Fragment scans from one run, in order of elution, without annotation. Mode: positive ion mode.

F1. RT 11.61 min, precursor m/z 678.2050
117.0961 [3]  157.1272 [4]  175.1355 [4]  389.2521 [3]  402.2629 [3]  409.2687 [4]
417.2660 [4]  424.2763 [3]  438.2912 [4]  447.2900 [4]  453.2973 [5]  460.3164 [3]
467.3082 [4]  475.3091 [3]  496.3367 [5]  496.8364 [3]  497.3214 [3]  504.3284 [5]
505.3278 [5]  511.3361 [5]  525.3505 [3]  533.3487 [3]  540.3525 [4]  547.3625 [3]
554.3718 [3]  555.3678 [4]  569.3784 [4]  583.3901 [3]  584.3883 [3]  592.3864 [3]
606.4034 [4]  611.3696 [3]  621.4049 [3]  674.6996 [4]  675.9550 [4]  678.2065 [100]

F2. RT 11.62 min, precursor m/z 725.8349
117.0967 [4]  157.1086 [2]  157.1261 [2]  175.1379 [3]  186.1290 [3]  313.2020 [2]
342.2231 [2]  351.2282 [2]  371.2427 [2]  380.2491 [5]  380.7500 [2]  389.2534 [5]
409.2697 [8]  409.7719 [4]  438.2903 [8]  438.7927 [4]  447.2953 [7]  467.3127 [8]
467.8134 [4]  496.3331 [7]  496.8346 [3]  505.3363 [6]  525.3538 [6]  525.8545 [4]
554.3752 [4]  554.8766 [2]  563.3776 [5]  583.3948 [3]  583.8971 [2]  621.4199 [6]
679.4607 [7]  680.4647 [3]  706.1533 [5]  706.4853 [4]  706.8201 [3]  725.8340 [100]

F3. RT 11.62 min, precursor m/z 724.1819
117.0961 [73]  157.1093 [28]  157.1270 [28]  175.1372 [57]  186.1283 [38]  233.1797 [36]
351.2272 [28]  371.2440 [28]  380.2481 [50]  389.2538 [67]  409.2695 [78]  409.7724 [33]
438.2904 [100]  438.7927 [36]  447.2952 [96]  467.3115 [92]  467.8144 [56]  496.3317 [87]
496.8339 [38]  505.3360 [84]  525.3549 [67]  525.8562 [31]  554.3743 [50]  554.8751 [32]
563.3788 [67]  564.3842 [26]  583.3983 [35]  621.4200 [83]  679.4619 [86]  680.4622 [36]
706.1508 [41]  706.4879 [41]  720.8263 [60]  721.1613 [91]  721.4976 [58]  721.8313 [28]

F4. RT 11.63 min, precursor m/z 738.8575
117.0961 [94]  157.1271 [45]  175.1375 [72]  373.2418 [56]  375.2380 [53]  380.2482 [42]
389.2524 [64]  402.2601 [64]  409.2701 [66]  431.2815 [89]  433.2791 [75]  438.2903 [90]
447.2950 [90]  460.3049 [100]  460.8067 [48]  467.3122 [75]  467.8130 [43]  489.3234 [89]
489.8276 [40]  491.3211 [69]  496.3289 [52]  505.3340 [71]  518.3458 [80]  525.3527 [53]
547.3651 [61]  549.3632 [66]  563.3796 [52]  576.3856 [47]  607.4018 [56]  621.4172 [69]
665.4449 [57]  679.4626 [73]  723.4880 [79]  736.7432 [53]  736.9916 [59]  737.2418 [44]

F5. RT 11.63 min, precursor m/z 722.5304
117.0961 [51]  157.1089 [26]  157.1248 [19]  175.1373 [45]  186.1290 [32]  233.1791 [25]
313.2018 [31]  331.2123 [23]  351.2271 [27]  371.2427 [22]  380.2497 [56]  380.7490 [19]
389.2540 [54]  409.2702 [79]  409.7710 [30]  438.2906 [94]  438.7923 [37]  447.2938 [78]
467.3111 [100]  467.8138 [37]  496.3331 [83]  496.8358 [43]  505.3354 [61]  525.3525 [61]
525.8564 [32]  554.3740 [44]  554.8781 [26]  563.3780 [57]  583.3946 [32]  583.8985 [18]
612.4163 [21]  621.4189 [56]  622.4236 [20]  679.4600 [72]  680.4623 [28]  720.8287 [49]

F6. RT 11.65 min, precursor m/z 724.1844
99.0860 [22]  117.0966 [63]  157.1093 [25]  157.1273 [26]  175.1378 [38]  186.1297 [31]
233.1797 [27]  351.2305 [26]  371.2444 [25]  380.2507 [49]  389.2550 [55]  409.2703 [84]
409.7737 [32]  438.2913 [85]  438.7925 [40]  447.2961 [81]  467.3131 [100]  467.8148 [41]
496.3344 [77]  496.8358 [42]  505.3388 [74]  525.3550 [65]  525.8561 [34]  554.3771 [41]
554.8745 [23]  563.3801 [66]  583.3950 [31]  612.4180 [22]  621.4230 [74]  622.4250 [26]
679.4644 [84]  680.4661 [29]  706.4902 [24]  720.8303 [33]  721.1653 [36]  721.4988 [26]

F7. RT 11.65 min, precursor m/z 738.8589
117.0966 [100]  157.1275 [48]  175.1384 [66]  186.1302 [45]  233.1796 [45]  373.2422 [45]
375.2402 [44]  380.2508 [53]  389.2558 [57]  402.2617 [56]  409.2705 [59]  431.2836 [94]
433.2825 [69]  438.2905 [75]  438.7940 [49]  447.2972 [84]  460.3052 [79]  460.8052 [38]
467.3145 [74]  467.8176 [36]  489.3251 [77]  491.3206 [55]  496.3359 [73]  505.3378 [69]
518.3470 [66]  525.3542 [60]  547.3696 [51]  549.3649 [47]  563.3819 [54]  607.4044 [47]
621.4203 [62]  665.4485 [50]  679.4639 [72]  723.4890 [71]  736.4948 [55]  736.7497 [66]

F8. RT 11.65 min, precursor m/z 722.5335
99.0868 [20]  117.0963 [51]  157.1089 [29]  157.1274 [24]  175.1378 [42]  186.1290 [39]
233.1794 [28]  313.2029 [28]  351.2290 [33]  371.2448 [25]  380.2511 [56]  380.7522 [22]
389.2549 [56]  409.2713 [88]  409.7724 [36]  438.2927 [100]  438.7937 [48]  447.2964 [90]
448.3001 [22]  467.3134 [96]  467.8148 [46]  496.3330 [92]  496.8374 [51]  505.3379 [79]
525.3553 [70]  525.8580 [41]  554.3755 [47]  554.8757 [28]  563.3792 [59]  583.3967 [34]
612.4164 [24]  621.4209 [74]  622.4267 [21]  679.4639 [82]  680.4684 [24]  720.8287 [30]

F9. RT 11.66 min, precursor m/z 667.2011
87.0518 [3]  99.0855 [2]  117.0960 [6]  133.0911 [4]  175.1393 [3]  177.1199 [2]
226.9555 [4]  361.2250 [3]  417.2681 [3]  431.2842 [3]  432.2793 [3]  438.2927 [4]
460.3027 [4]  461.3013 [3]  467.3112 [4]  467.8168 [2]  475.3066 [3]  496.3303 [3]
497.3237 [2]  518.3512 [3]  525.3510 [3]  526.3526 [3]  554.3696 [3]  556.3563 [2]
562.3738 [3]  563.3650 [2]  576.3834 [2]  613.4130 [2]  620.4201 [3]  621.4026 [3]
650.4244 [3]  667.2012 [100]

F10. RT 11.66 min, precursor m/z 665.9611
115.0827 [42]  133.0925 [64]  158.9682 [61]  175.1394 [50]  177.1171 [49]  226.9569 [93]
389.2576 [47]  409.2681 [48]  410.2564 [50]  424.2765 [46]  431.2858 [53]  433.2769 [49]
438.2930 [46]  446.2876 [45]  447.2945 [63]  467.3167 [100]  490.3171 [52]  496.3358 [50]
497.8277 [43]  504.3297 [65]  505.3337 [55]  518.3485 [45]  525.3576 [76]  540.3607 [46]
555.3702 [63]  576.3945 [51]  620.4155 [46]  621.4180 [65]  663.4425 [50]  663.7004 [53]
663.9499 [61]

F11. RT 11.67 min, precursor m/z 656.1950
87.0504 [3]  99.0851 [3]  117.0966 [5]  133.0919 [3]  374.2382 [3]  395.2617 [3]
409.2752 [3]  417.2696 [4]  424.2750 [4]  432.2816 [3]  438.2907 [4]  439.2838 [3]
446.2889 [4]  447.2901 [5]  453.2963 [3]  460.3043 [3]  467.3100 [3]  468.2990 [3]
482.3236 [3]  496.3304 [4]  504.3372 [3]  504.8343 [4]  505.3348 [3]  511.3419 [3]
525.3513 [3]  533.3535 [3]  540.3610 [3]  554.3897 [3]  555.3671 [3]  563.3726 [3]
569.3835 [5]  569.8788 [3]  577.3798 [4]  591.3912 [3]  652.6891 [4]  656.1937 [100]

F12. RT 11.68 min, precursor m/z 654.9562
175.1389 [51]  177.1202 [47]  226.9580 [40]  233.1796 [40]  373.2398 [52]  389.2536 [44]
395.7567 [42]  409.2715 [57]  419.2659 [45]  431.2821 [49]  438.2919 [47]  439.2884 [45]
446.2860 [56]  453.2944 [59]  467.3118 [40]  468.3074 [52]  475.3063 [41]  482.3128 [69]
489.3272 [46]  490.3102 [44]  496.8381 [55]  497.3268 [51]  511.8437 [43]  519.8380 [41]
525.3556 [59]  555.3620 [41]  598.4014 [44]  621.4252 [50]  639.3948 [49]  652.4376 [76]
652.6930 [100]  652.9352 [85]  653.4170 [41]

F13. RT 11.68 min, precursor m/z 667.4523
117.0966 [6]  133.0933 [5]  175.1387 [6]  226.9561 [9]  389.2508 [3]  402.2609 [4]
409.2685 [7]  417.2662 [5]  424.2746 [5]  425.2700 [4]  447.2933 [4]  453.2917 [3]
460.2997 [4]  461.2976 [3]  467.3108 [6]  469.3000 [3]  489.3240 [4]  496.3329 [5]
497.3223 [4]  505.3330 [3]  512.3330 [3]  518.3460 [4]  525.3507 [5]  527.3412 [4]
547.3681 [4]  548.3547 [4]  554.3773 [4]  562.3735 [5]  563.3703 [5]  576.3845 [4]
576.8892 [3]  585.3771 [4]  667.4515 [100]

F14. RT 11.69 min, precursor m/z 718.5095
99.0868 [30]  108.0919 [21]  115.0816 [34]  117.0963 [93]  157.1093 [25]  157.1274 [29]
175.1379 [54]  186.1291 [40]  233.1805 [41]  313.2043 [22]  331.2133 [28]  351.2299 [30]
371.2430 [26]  380.2510 [54]  389.2548 [74]  409.2719 [81]  409.7738 [27]  429.2870 [22]
438.2920 [96]  438.7941 [36]  447.2961 [94]  467.3125 [94]  467.8162 [31]  496.3339 [75]
496.8374 [25]  505.3381 [100]  525.3569 [48]  525.8560 [26]  554.3784 [39]  563.3799 [69]
583.4001 [29]  621.4226 [83]  622.4251 [21]  679.4634 [83]  714.9827 [38]  715.2351 [31]

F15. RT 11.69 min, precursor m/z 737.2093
117.0966 [80]  175.1375 [65]  186.1295 [45]  373.2413 [52]  375.2395 [56]  380.2501 [61]
389.2540 [61]  402.2627 [79]  409.2728 [89]  409.7729 [46]  431.2837 [99]  431.7843 [42]
433.2796 [62]  438.2928 [100]  438.7920 [45]  447.2972 [77]  460.3034 [86]  467.3135 [76]
467.8157 [52]  489.3244 [95]  489.8279 [47]  491.3245 [49]  496.3348 [69]  496.8353 [41]
505.3385 [47]  518.3466 [71]  518.8472 [46]  525.3540 [56]  547.3686 [60]  549.3632 [44]
563.3779 [52]  607.4072 [56]  621.4241 [57]  665.4470 [59]  679.4636 [63]  723.4891 [66]

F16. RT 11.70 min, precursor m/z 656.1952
99.0871 [3]  117.0971 [3]  133.0917 [3]  361.2242 [2]  375.2413 [2]  389.2561 [3]
395.2558 [3]  409.2751 [4]  431.2873 [4]  438.2910 [4]  447.2918 [2]  453.2965 [3]
460.3018 [3]  467.3169 [2]  467.8126 [2]  476.3062 [3]  482.3199 [3]  496.3341 [5]
504.3335 [3]  511.3385 [3]  518.3475 [2]  525.3555 [4]  540.3676 [3]  541.3499 [2]
554.3727 [3]  555.3712 [3]  569.3867 [2]  569.8870 [2]  583.4016 [3]  584.3882 [2]
591.3923 [3]  639.3979 [2]  656.1951 [100]

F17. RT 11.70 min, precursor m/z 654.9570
117.0959 [82]  133.0915 [60]  157.1275 [62]  175.1369 [68]  226.9566 [57]  349.1887 [73]
380.2480 [70]  389.2487 [88]  395.2546 [64]  402.2622 [60]  417.2693 [95]  419.2664 [68]
424.2754 [58]  438.2898 [93]  446.2846 [58]  453.2956 [57]  467.3194 [74]  476.3019 [63]
482.3190 [63]  489.3288 [59]  533.8549 [60]  540.3624 [59]  554.3777 [100]  563.3749 [60]
569.3796 [80]  576.8879 [74]  606.4046 [61]  609.3849 [66]  652.9495 [75]

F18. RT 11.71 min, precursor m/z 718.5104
87.0511 [20]  99.0864 [33]  108.0923 [22]  115.0811 [26]  117.0969 [70]  157.1083 [23]
157.1271 [31]  175.1388 [54]  186.1289 [32]  233.1795 [43]  313.2029 [26]  331.2147 [25]
351.2292 [25]  371.2456 [24]  380.2514 [62]  389.2566 [77]  409.2717 [72]  409.7755 [26]
438.2942 [86]  438.7941 [28]  447.2969 [100]  467.3148 [84]  467.8176 [38]  496.3340 [69]
496.8367 [25]  505.3391 [79]  525.3550 [48]  525.8582 [28]  554.3794 [36]  563.3798 [56]
621.4232 [63]  622.4259 [25]  679.4648 [75]  680.4681 [22]  714.9844 [46]  715.2355 [24]

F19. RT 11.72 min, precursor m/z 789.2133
99.0865 [4]  117.0970 [4]  157.1276 [3]  175.1378 [5]  359.2313 [3]  380.2544 [3]
388.2491 [2]  389.2542 [3]  405.2531 [2]  409.2735 [4]  417.2726 [5]  424.2773 [2]
438.2906 [4]  446.2899 [4]  447.2972 [3]  453.3003 [2]  467.3164 [4]  475.3110 [4]
482.3221 [2]  496.3328 [3]  504.3349 [5]  504.8339 [2]  505.3395 [3]  525.3604 [2]
533.3559 [4]  540.3583 [2]  562.3740 [3]  621.4183 [2]  679.4661 [3]  725.5079 [3]
725.8420 [3]  737.5046 [3]  740.1779 [3]  740.5143 [5]  740.8511 [3]  789.2129 [100]

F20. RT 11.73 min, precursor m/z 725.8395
99.0864 [1]  117.0971 [3]  157.1094 [2]  175.1395 [3]  186.1302 [2]  233.1797 [2]
313.2045 [2]  331.2146 [1]  351.2300 [2]  371.2461 [2]  380.2520 [4]  380.7534 [2]
389.2563 [4]  409.2735 [6]  409.7749 [3]  438.2942 [7]  438.7951 [3]  447.2977 [6]
467.3155 [7]  467.8168 [3]  496.3355 [6]  496.8377 [3]  505.3401 [5]  525.3566 [5]
525.8594 [3]  554.3770 [4]  554.8779 [2]  563.3820 [4]  583.3995 [3]  583.9016 [2]
612.4187 [2]  621.4243 [5]  622.4280 [2]  679.4668 [6]  680.4708 [2]  725.8396 [100]

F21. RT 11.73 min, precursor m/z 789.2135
87.0500 [2]  99.0865 [2]  117.0963 [4]  157.1281 [3]  175.1383 [4]  388.2497 [3]
409.2719 [3]  417.2727 [3]  417.7727 [2]  438.2957 [2]  446.2909 [5]  446.7916 [2]
447.2974 [3]  467.3141 [4]  467.8189 [2]  475.3144 [4]  496.3336 [2]  504.3331 [3]
505.3395 [2]  525.3581 [3]  525.8596 [2]  533.3537 [4]  554.3774 [2]  562.3781 [4]
563.3819 [3]  591.3964 [2]  621.4218 [3]  679.4630 [3]  725.5090 [3]  725.8384 [3]
726.1826 [2]  737.5043 [3]  740.1785 [3]  740.5150 [5]  740.8462 [2]  789.2149 [100]

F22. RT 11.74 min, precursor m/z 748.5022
117.0975 [2]  725.5051 [90]  725.8398 [100]  726.1747 [69]  726.5084 [37]  726.8429 [11]
727.1790 [5]  744.8484 [22]  745.1859 [31]  745.5193 [23]  745.8575 [10]  746.1891 [7]

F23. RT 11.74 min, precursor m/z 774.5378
99.0871 [3]  117.0977 [4]  157.1274 [3]  175.1387 [3]  186.1297 [3]  361.2249 [2]
389.2575 [2]  409.2746 [5]  424.2793 [4]  424.7788 [2]  438.2961 [4]  447.2986 [4]
453.2984 [5]  453.8010 [2]  467.3162 [4]  477.3083 [2]  482.3215 [5]  482.8254 [2]
496.3375 [3]  505.3419 [3]  511.3430 [4]  511.8433 [2]  525.3568 [3]  540.3622 [3]
569.3811 [4]  598.4071 [2]  621.4228 [2]  679.4652 [2]  709.4781 [3]  725.5051 [9]
725.8408 [13]  726.1744 [9]  726.5128 [3]  737.5106 [3]  767.5177 [3]  774.5392 [100]

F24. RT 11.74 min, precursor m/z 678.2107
117.0979 [4]  175.1379 [6]  177.1194 [5]  380.2461 [4]  389.2524 [5]  393.2138 [4]
409.2752 [4]  431.2780 [4]  433.2733 [4]  438.2945 [6]  447.2973 [4]  467.3108 [6]
467.8160 [5]  496.3406 [6]  496.8384 [5]  505.3401 [4]  518.8511 [4]  520.3259 [5]
525.3574 [5]  525.8490 [6]  533.3496 [4]  549.3575 [4]  554.3790 [4]  554.8773 [4]
583.3948 [6]  611.3734 [4]  612.4178 [6]  669.4116 [6]  675.4480 [7]  675.9617 [4]
676.4546 [5]  678.2097 [100]

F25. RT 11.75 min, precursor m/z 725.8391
117.0970 [3]  157.1097 [1]  157.1277 [2]  175.1387 [3]  186.1300 [2]  233.1803 [2]
313.2040 [2]  331.2140 [1]  351.2303 [2]  371.2462 [2]  380.2510 [4]  380.7536 [2]
389.2569 [4]  409.2728 [6]  409.7743 [2]  438.2939 [6]  438.7953 [3]  447.2982 [6]
448.3014 [1]  467.3146 [7]  467.8158 [4]  496.3352 [6]  496.8388 [3]  505.3388 [5]
525.3563 [4]  525.8582 [3]  554.3791 [3]  554.8798 [2]  563.3815 [4]  583.3986 [2]
612.4202 [2]  621.4238 [5]  622.4280 [1]  679.4653 [5]  680.4673 [2]  725.8392 [100]

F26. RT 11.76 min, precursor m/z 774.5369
99.0861 [2]  117.0973 [3]  157.1271 [2]  175.1386 [3]  366.2355 [2]  380.2508 [3]
395.2548 [3]  409.2734 [4]  419.2669 [3]  424.2797 [4]  438.2932 [5]  438.7932 [2]
447.2977 [3]  453.2983 [4]  453.8033 [3]  467.3123 [4]  467.8192 [2]  482.3196 [4]
482.8194 [2]  496.3406 [3]  505.3384 [3]  511.3422 [5]  540.3652 [4]  554.3810 [3]
563.3825 [3]  569.3860 [2]  598.4072 [2]  679.4667 [3]  709.4761 [3]  725.5015 [8]
725.8409 [11]  726.1725 [7]  726.5085 [3]  737.5078 [3]  767.5163 [3]  774.5380 [100]

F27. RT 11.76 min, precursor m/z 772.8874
99.0855 [29]  117.0970 [50]  157.1269 [24]  175.1389 [43]  226.9562 [28]  233.1786 [24]
389.2578 [28]  395.2571 [30]  409.2730 [34]  419.2686 [36]  424.2781 [37]  438.2944 [35]
447.2985 [42]  453.2975 [38]  467.3145 [36]  482.3210 [49]  496.3387 [38]  505.3422 [24]
511.3416 [40]  511.8425 [28]  535.3488 [25]  540.3675 [31]  563.3831 [27]  569.3864 [30]
621.4210 [24]  679.4644 [35]  709.4753 [25]  725.5049 [83]  725.8399 [100]  726.1715 [77]
726.5106 [42]  737.5096 [36]  767.5145 [28]  769.5272 [25]  769.8647 [31]  770.1956 [26]

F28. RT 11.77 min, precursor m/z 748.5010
725.5045 [93]  725.8403 [100]  726.1737 [74]  726.5085 [40]  726.8422 [17]  727.1785 [6]
744.8498 [33]  745.1848 [49]  745.5200 [35]  745.8556 [20]  746.1874 [8]  746.5168 [3]

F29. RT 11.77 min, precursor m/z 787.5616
117.0964 [100]  157.1289 [53]  175.1390 [59]  186.1302 [51]  233.1799 [62]  388.2494 [49]
409.2705 [63]  417.2705 [47]  438.2942 [80]  446.2873 [63]  447.2997 [67]  467.3158 [61]
475.3130 [78]  475.8182 [46]  496.3369 [71]  496.8363 [51]  504.3329 [73]  505.3412 [43]
521.3388 [40]  525.3564 [41]  533.3517 [51]  562.3741 [61]  563.3826 [45]  591.3992 [62]
621.4221 [49]  637.4223 [46]  649.4391 [44]  679.4661 [49]  695.4639 [42]  725.5032 [45]
725.8409 [44]  737.5073 [62]  740.1797 [44]  740.5165 [46]  740.8480 [50]  753.5054 [56]

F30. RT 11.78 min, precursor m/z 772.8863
99.0861 [26]  117.0970 [55]  157.1279 [35]  175.1393 [36]  226.9569 [29]  361.2269 [27]
389.2562 [25]  395.2561 [26]  409.2737 [37]  424.2787 [40]  438.2961 [43]  438.7961 [25]
447.2988 [38]  453.2993 [63]  467.3128 [44]  482.3184 [49]  482.8220 [24]  496.3349 [33]
505.3407 [32]  511.3392 [34]  525.3584 [32]  540.3636 [40]  563.3854 [26]  569.3818 [32]
593.3956 [26]  621.4233 [33]  651.4376 [30]  679.4633 [36]  709.4753 [31]  725.5026 [100]
725.8395 [93]  726.1778 [57]  726.5098 [41]  737.5075 [34]  767.5211 [33]  769.5286 [24]

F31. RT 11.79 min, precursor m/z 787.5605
99.0867 [46]  117.0972 [100]  175.1400 [74]  186.1303 [47]  233.1810 [50]  330.2099 [36]
359.2280 [37]  389.2524 [59]  405.2526 [45]  409.2728 [65]  417.2673 [42]  438.2924 [66]
438.7942 [38]  446.2898 [69]  447.2942 [68]  467.3127 [72]  475.3136 [84]  496.3345 [64]
504.3288 [69]  525.3611 [49]  533.3552 [68]  533.8547 [44]  562.3801 [62]  563.3778 [51]
579.3755 [49]  591.3957 [55]  621.4224 [37]  679.4631 [51]  695.4631 [43]  725.5054 [51]
737.5090 [58]  740.1810 [39]  740.5149 [44]  740.8485 [40]  784.2072 [39]  785.5253 [46]

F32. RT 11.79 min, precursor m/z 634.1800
89.0655 [2]  90.9841 [2]  117.0965 [2]  158.9694 [9]  226.9565 [24]  377.2165 [3]
380.2529 [3]  409.2754 [4]  431.2869 [3]  438.2958 [3]  460.3037 [4]  461.2991 [3]
467.3137 [4]  482.3192 [3]  489.3236 [3]  496.3459 [2]  504.3282 [3]  505.3407 [2]
525.3607 [5]  525.8660 [3]  526.3487 [4]  548.8628 [3]  554.3814 [4]  555.3647 [2]
569.3822 [3]  630.6794 [3]  631.1843 [4]  631.4109 [9]  632.4225 [3]  634.1826 [100]

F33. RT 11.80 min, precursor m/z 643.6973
117.0988 [31]  367.2221 [28]  380.2536 [28]  403.2575 [27]  409.2717 [32]  431.2832 [27]
431.7917 [28]  438.2995 [57]  446.2918 [28]  447.2990 [32]  460.3058 [36]  461.2969 [35]
467.8202 [28]  489.3276 [26]  496.3366 [33]  496.8392 [27]  511.8411 [27]  518.3491 [35]
525.8607 [42]  540.3617 [31]  554.3765 [38]  563.3838 [27]  583.3987 [32]  599.3998 [28]
621.4172 [33]  640.4164 [100]  640.9163 [60]  641.4264 [69]  641.9371 [43]

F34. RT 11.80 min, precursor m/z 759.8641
117.0980 [6]  157.1283 [3]  175.1395 [5]  186.1311 [3]  351.2303 [3]  373.2454 [4]
380.2512 [4]  402.2642 [4]  409.2735 [4]  431.2860 [5]  433.2841 [3]  438.2938 [6]
447.2993 [4]  460.3057 [5]  460.8066 [3]  467.3160 [4]  467.8166 [4]  489.3241 [4]
491.3222 [3]  496.3365 [6]  496.8371 [3]  505.3401 [4]  518.3506 [4]  525.3584 [4]
554.3797 [3]  576.3907 [3]  621.4216 [3]  665.4523 [4]  679.4625 [4]  723.4938 [3]
737.5086 [5]  740.1826 [11]  740.5161 [15]  740.8489 [11]  741.1847 [5]  759.8621 [100]

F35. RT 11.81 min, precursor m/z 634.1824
90.9831 [3]  117.0965 [3]  158.9691 [11]  226.9569 [20]  351.2361 [2]  359.2289 [2]
380.2494 [3]  380.7524 [3]  395.2518 [3]  402.2615 [2]  409.2728 [3]  424.2768 [2]
438.2950 [4]  438.7956 [2]  447.2964 [3]  460.3072 [2]  467.3203 [3]  482.3206 [3]
496.3343 [3]  496.8375 [3]  504.3364 [2]  505.3412 [2]  511.3402 [3]  518.3517 [3]
525.3599 [3]  526.3495 [3]  554.3685 [3]  563.3771 [2]  598.3994 [3]  621.4108 [2]
630.6821 [4]  631.4057 [7]  632.4105 [4]  634.1833 [100]

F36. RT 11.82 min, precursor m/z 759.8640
117.0969 [5]  157.1289 [3]  175.1398 [2]  186.1289 [3]  380.2506 [3]  389.2565 [3]
402.2633 [3]  409.2713 [3]  431.2851 [5]  433.2814 [2]  438.2946 [4]  447.2982 [4]
460.3057 [5]  460.8063 [3]  467.3168 [4]  489.3261 [6]  496.3335 [4]  496.8347 [2]
505.3351 [3]  518.3503 [5]  518.8504 [2]  525.3550 [3]  547.3689 [4]  547.8663 [2]
607.4053 [2]  621.4222 [3]  665.4497 [3]  679.4589 [4]  723.4907 [2]  737.5065 [3]
740.1782 [6]  740.5104 [7]  740.8467 [5]  741.1832 [3]  757.0030 [2]  759.8610 [100]

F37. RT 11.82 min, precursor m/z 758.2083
99.0875 [30]  117.0967 [56]  175.1370 [50]  186.1290 [33]  233.1803 [33]  373.2436 [49]
389.2531 [29]  402.2660 [38]  409.2720 [49]  431.2819 [37]  433.2788 [30]  438.2933 [39]
447.2970 [49]  460.3064 [40]  460.8067 [32]  467.3151 [54]  489.3266 [65]  491.3239 [36]
496.3323 [28]  505.3353 [37]  518.3511 [59]  518.8517 [29]  563.3766 [39]  621.4215 [45]
665.4496 [32]  679.4604 [41]  723.4913 [40]  737.5082 [43]  740.1824 [60]  740.5151 [56]
740.8495 [41]  754.8542 [55]  755.1866 [100]  755.5159 [75]  755.8559 [29]  756.5001 [38]

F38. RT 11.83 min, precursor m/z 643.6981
117.0948 [33]  175.1378 [40]  389.2555 [30]  396.2474 [38]  403.2539 [32]  409.2746 [39]
425.2656 [32]  438.2910 [50]  438.7917 [47]  447.2903 [31]  454.2884 [33]  467.3122 [42]
467.8184 [31]  475.3168 [33]  482.3195 [38]  483.3116 [31]  489.3225 [30]  496.3295 [56]
496.8372 [35]  497.3290 [30]  511.3429 [31]  512.3359 [27]  518.3460 [45]  519.3370 [31]
525.3531 [40]  554.3751 [59]  554.8794 [38]  570.3711 [47]  583.3979 [54]  595.3739 [39]
599.3936 [28]  640.4130 [100]  640.9194 [94]  641.4265 [78]

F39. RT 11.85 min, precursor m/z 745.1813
117.0964 [3]  157.1257 [3]  175.1382 [4]  186.1290 [4]  313.2019 [3]  371.2404 [4]
380.2488 [6]  389.2500 [4]  409.2680 [7]  409.7739 [3]  438.2910 [9]  438.7898 [3]
447.2972 [6]  467.3128 [8]  467.8138 [4]  496.3304 [8]  496.8344 [4]  505.3358 [6]
525.3528 [6]  525.8558 [5]  554.3736 [4]  554.8767 [2]  563.3802 [4]  583.3923 [3]
621.4151 [4]  679.4591 [6]  680.4651 [3]  725.4998 [43]  725.8342 [46]  726.1699 [28]
726.5027 [12]  726.8392 [5]  737.5004 [7]  738.5068 [3]  741.5121 [6]  745.1823 [100]

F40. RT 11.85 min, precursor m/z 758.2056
115.0813 [47]  117.0957 [88]  175.1374 [60]  233.1777 [48]  375.2382 [51]  389.2526 [47]
402.2619 [77]  409.2716 [68]  431.2824 [89]  433.2788 [44]  438.2922 [77]  447.2933 [69]
460.3048 [80]  467.3126 [67]  489.3242 [100]  489.8252 [43]  491.3233 [49]  496.3305 [65]
505.3358 [63]  518.3449 [52]  525.3527 [56]  549.3633 [48]  554.3733 [51]  563.3733 [50]
576.3864 [52]  607.4069 [55]  621.4203 [65]  679.4608 [68]  723.4857 [60]  737.5031 [58]
740.1780 [56]  740.5116 [62]  754.8497 [67]  755.1894 [89]  755.5217 [56]  756.5013 [41]

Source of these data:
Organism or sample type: Mus musculus
Mass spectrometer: impact
Preparation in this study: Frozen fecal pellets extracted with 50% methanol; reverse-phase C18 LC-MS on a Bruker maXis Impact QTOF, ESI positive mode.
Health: healthy
Time: day 24 post-infection
Infection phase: post
Extract: 50% methanol
Method: LC-MS C18 positive ESI, maXis Impact
Latitude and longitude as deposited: 32.84 N, 117.26 W
Treatment: uninfected control
Material: feces
Repository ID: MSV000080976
